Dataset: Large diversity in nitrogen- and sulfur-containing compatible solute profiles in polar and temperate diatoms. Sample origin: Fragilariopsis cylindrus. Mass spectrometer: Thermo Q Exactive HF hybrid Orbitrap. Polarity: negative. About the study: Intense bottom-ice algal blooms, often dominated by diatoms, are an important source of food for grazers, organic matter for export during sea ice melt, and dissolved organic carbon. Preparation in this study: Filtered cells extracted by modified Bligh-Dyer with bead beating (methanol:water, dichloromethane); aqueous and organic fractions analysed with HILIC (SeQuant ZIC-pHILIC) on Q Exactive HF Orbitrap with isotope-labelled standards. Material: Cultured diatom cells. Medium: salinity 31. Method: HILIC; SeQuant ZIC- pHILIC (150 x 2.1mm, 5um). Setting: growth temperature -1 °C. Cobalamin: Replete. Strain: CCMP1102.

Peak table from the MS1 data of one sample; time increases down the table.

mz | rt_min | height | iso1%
117.019 | 19.92 | 2.6e5 | -
179.057 | 19.92 | 2.6e5 | -
193.073 | 19.92 | 2.6e5 | -
96.056 | 19.92 | 2.5e5 | -
164.082 | 19.92 | 2.3e5 | -
174.067 | 19.92 | 2.3e5 | -
188.057 | 19.92 | 2.2e5 | -
191.093 | 19.92 | 2.1e5 | -
184.062 | 19.92 | 2.1e5 | -
210.078 | 19.92 | 2.0e5 | -
225.089 | 19.92 | 1.8e5 | -
158.035 | 19.92 | 1.2e5 | -
226.073 | 19.92 | 1.1e5 | -
89.023 | 19.92 | 1.0e5 | -
90.009 | 19.93 | 7.2e5 | -
133.040 | 19.93 | 3.6e5 | -
160.062 | 19.93 | 2.0e5 | -
133.059 | 19.93 | 1.9e5 | -
296.883 | 19.93 | 1.3e5 | -
60.869 | 19.95 | 6.4e5 | -
60.979 | 19.95 | 2.3e5 | -
61.027 | 19.96 | 3.5e5 | -
196.062 | 19.96 | 1.1e5 | -
148.952 | 19.96 | 9.3e4 | -
60.967 | 19.98 | 2.6e5 | -
258.882 | 19.98 | 1.1e5 | -
164.939 | 20.00 | 1.3e5 | -
100.003 | 20.03 | 1.4e5 | -
80.011 | 20.03 | 1.3e5 | -
196.935 | 20.03 | 9.2e4 | -
61.027 | 20.05 | 2.8e5 | -
115.003 | 20.05 | 9.5e4 | -
61.017 | 20.08 | 4.1e5 | -
95.979 | 20.08 | 1.9e5 | -
76.003 | 20.09 | 1.9e5 | -
61.027 | 20.11 | 3.1e5 | -
98.955 | 20.11 | 1.2e5 | -
67.029 | 20.13 | 2.3e5 | -
94.992 | 20.13 | 1.5e5 | -
85.028 | 20.14 | 1.0e5 | -
172.062 | 20.17 | 3.3e5 | -
61.005 | 20.17 | 2.5e5 | -
158.046 | 20.17 | 1.9e5 | -
174.067 | 20.17 | 1.9e5 | -
129.091 | 20.17 | 1.0e5 | -
337.907 | 20.21 | 1.2e5 | -
166.957 | 20.21 | 1.1e5 | -
137.046 | 20.21 | 1.0e5 | -
61.004 | 20.22 | 3.8e5 | -
185.083 | 20.22 | 1.9e5 | -
117.019 | 20.22 | 1.7e5 | -
87.044 | 20.22 | 1.2e5 | -
191.093 | 20.24 | 1.8e5 | -
61.005 | 20.24 | 1.6e5 | -
94.040 | 20.24 | 1.1e5 | -
259.023 | 20.24 | 9.7e4 | -
115.003 | 20.24 | 8.1e4 | -
121.040 | 20.25 | 5.2e5 | -
97.040 | 20.25 | 4.3e5 | -
98.035 | 20.25 | 1.9e5 | -
142.040 | 20.25 | 1.7e5 | -
146.055 | 20.25 | 1.4e5 | -
165.077 | 20.25 | 1.2e5 | -
143.107 | 20.27 | 1.5e5 | -
91.021 | 20.27 | 1.4e5 | -
66.009 | 20.29 | 7.6e5 | -
76.987 | 20.29 | 4.0e5 | -
67.029 | 20.29 | 3.7e5 | -
69.008 | 20.29 | 2.8e5 | -
84.019 | 20.29 | 2.6e5 | -
135.030 | 20.29 | 2.0e5 | -
134.071 | 20.29 | 1.9e5 | -
160.062 | 20.29 | 1.8e5 | -
178.062 | 20.29 | 1.8e5 | -
60.974 | 20.29 | 1.6e5 | -
159.030 | 20.29 | 1.5e5 | -
112.998 | 20.29 | 1.5e5 | -
176.046 | 20.29 | 1.4e5 | -
88.039 | 20.29 | 1.3e5 | -
154.061 | 20.29 | 1.2e5 | -
107.043 | 20.30 | 6.1e5 | -
119.024 | 20.30 | 4.0e5 | -
133.040 | 20.30 | 3.7e5 | -
61.027 | 20.30 | 2.6e5 | -
119.060 | 20.30 | 1.9e5 | -
115.029 | 20.30 | 1.9e5 | -
179.057 | 20.30 | 1.8e5 | -
210.078 | 20.30 | 1.8e5 | -
184.062 | 20.30 | 1.5e5 | -
147.030 | 20.30 | 1.1e5 | -
182.057 | 20.30 | 9.4e4 | -
100.039 | 20.32 | 1.9e5 | -
74.993 | 20.32 | 1.5e5 | -
180.077 | 20.32 | 1.2e5 | -
95.979 | 20.32 | 1.2e5 | -
89.023 | 20.33 | 1.3e5 | -
164.939 | 20.33 | 1.2e5 | -
152.917 | 20.35 | 2.1e5 | -
92.032 | 20.35 | 9.9e4 | -
171.011 | 20.41 | 1.4e5 | -
166.957 | 20.41 | 1.3e5 | -
140.965 | 20.41 | 1.1e5 | -
72.008 | 20.43 | 1.7e5 | -
192.910 | 20.45 | 1.9e5 | -
60.967 | 20.45 | 1.8e5 | -
180.958 | 20.45 | 1.4e5 | -
94.992 | 20.45 | 1.2e5 | -
362.855 | 20.45 | 9.8e4 | -
60.957 | 20.46 | 3.7e5 | -
165.019 | 20.46 | 1.6e5 | -
196.063 | 20.46 | 1.3e5 | -
255.901 | 20.46 | 1.1e5 | -
112.985 | 20.48 | 1.5e5 | -
204.913 | 20.48 | 1.3e5 | -
133.059 | 20.50 | 1.7e5 | -
228.089 | 20.50 | 1.5e5 | -
156.056 | 20.50 | 1.2e5 | -
285.879 | 20.50 | 1.2e5 | -
149.046 | 20.51 | 5.0e5 | -
69.008 | 20.51 | 4.0e5 | -
94.004 | 20.51 | 2.4e5 | -
191.057 | 20.51 | 2.0e5 | -
188.057 | 20.51 | 1.9e5 | -
176.046 | 20.51 | 1.7e5 | -
164.082 | 20.51 | 1.4e5 | -
119.060 | 20.51 | 1.3e5 | -
100.003 | 20.51 | 1.1e5 | -
114.055 | 20.53 | 2.1e5 | -
60.974 | 20.53 | 1.8e5 | -
200.094 | 20.53 | 1.4e5 | -
158.035 | 20.53 | 1.1e5 | -
89.013 | 20.54 | 1.8e5 | -
135.067 | 20.54 | 9.9e4 | -
162.030 | 20.56 | 1.0e5 | -
180.077 | 20.56 | 8.9e4 | -
60.967 | 20.58 | 2.3e5 | -
61.017 | 20.59 | 3.3e5 | -
138.019 | 20.59 | 9.4e4 | -
164.939 | 20.61 | 1.5e5 | -
73.028 | 20.61 | 1.4e5 | -
174.067 | 20.61 | 1.2e5 | -
288.188 | 20.61 | 1.0e5 | -
61.027 | 20.63 | 3.0e5 | -
60.869 | 20.64 | 7.2e5 | -
71.013 | 20.66 | 1.3e5 | -
94.992 | 20.66 | 1.3e5 | -
78.958 | 20.67 | 1.1e5 | -
60.869 | 20.69 | 7.3e5 | -
166.957 | 20.69 | 1.1e5 | -
60.979 | 20.70 | 2.9e5 | -
60.973 | 20.70 | 1.4e5 | -
141.030 | 20.70 | 1.4e5 | -
235.904 | 20.70 | 1.3e5 | -
90.009 | 20.72 | 5.7e5 | -
193.073 | 20.72 | 2.0e5 | -
89.013 | 20.72 | 1.7e5 | -
66.009 | 20.74 | 6.1e5 | -
119.024 | 20.74 | 3.6e5 | -
187.062 | 20.74 | 3.3e5 | -
133.040 | 20.74 | 3.0e5 | -
244.905 | 20.74 | 8.9e4 | -
108.019 | 20.75 | 5.8e5 | -
210.078 | 20.75 | 2.3e5 | -
84.019 | 20.75 | 2.3e5 | -
176.046 | 20.75 | 1.3e5 | -
258.882 | 20.79 | 1.7e5 | -
101.060 | 20.79 | 1.2e5 | -
171.012 | 20.80 | 9.7e4 | -
72.992 | 20.82 | 2.1e5 | -
112.984 | 20.82 | 1.4e5 | -
137.046 | 20.82 | 1.3e5 | -
165.040 | 20.82 | 1.1e5 | -
79.029 | 20.82 | 1.0e5 | -
61.005 | 20.83 | 2.9e5 | -
165.019 | 20.83 | 1.8e5 | -
88.039 | 20.83 | 1.6e5 | -
147.067 | 20.87 | 6.2e5 | -
137.035 | 20.87 | 5.7e5 | -
93.008 | 20.87 | 5.7e5 | -
202.073 | 20.87 | 5.4e5 | -
144.056 | 20.87 | 5.3e5 | -
161.046 | 20.87 | 5.1e5 | -
172.062 | 20.87 | 4.8e5 | -
173.046 | 20.87 | 4.7e5 | -
177.078 | 20.87 | 4.7e5 | -
164.046 | 20.87 | 4.4e5 | -
89.013 | 20.87 | 4.1e5 | -
116.024 | 20.87 | 3.8e5 | -
190.073 | 20.87 | 3.7e5 | -
173.083 | 20.87 | 3.4e5 | -
191.093 | 20.87 | 3.0e5 | -
178.062 | 20.87 | 2.9e5 | -
174.067 | 20.87 | 2.8e5 | -
188.057 | 20.87 | 2.8e5 | -
76.003 | 20.87 | 2.7e5 | -
117.019 | 20.87 | 2.4e5 | -
156.056 | 20.87 | 2.1e5 | -
147.030 | 20.87 | 2.1e5 | -
76.987 | 20.87 | 1.9e5 | -
165.078 | 20.87 | 1.8e5 | -
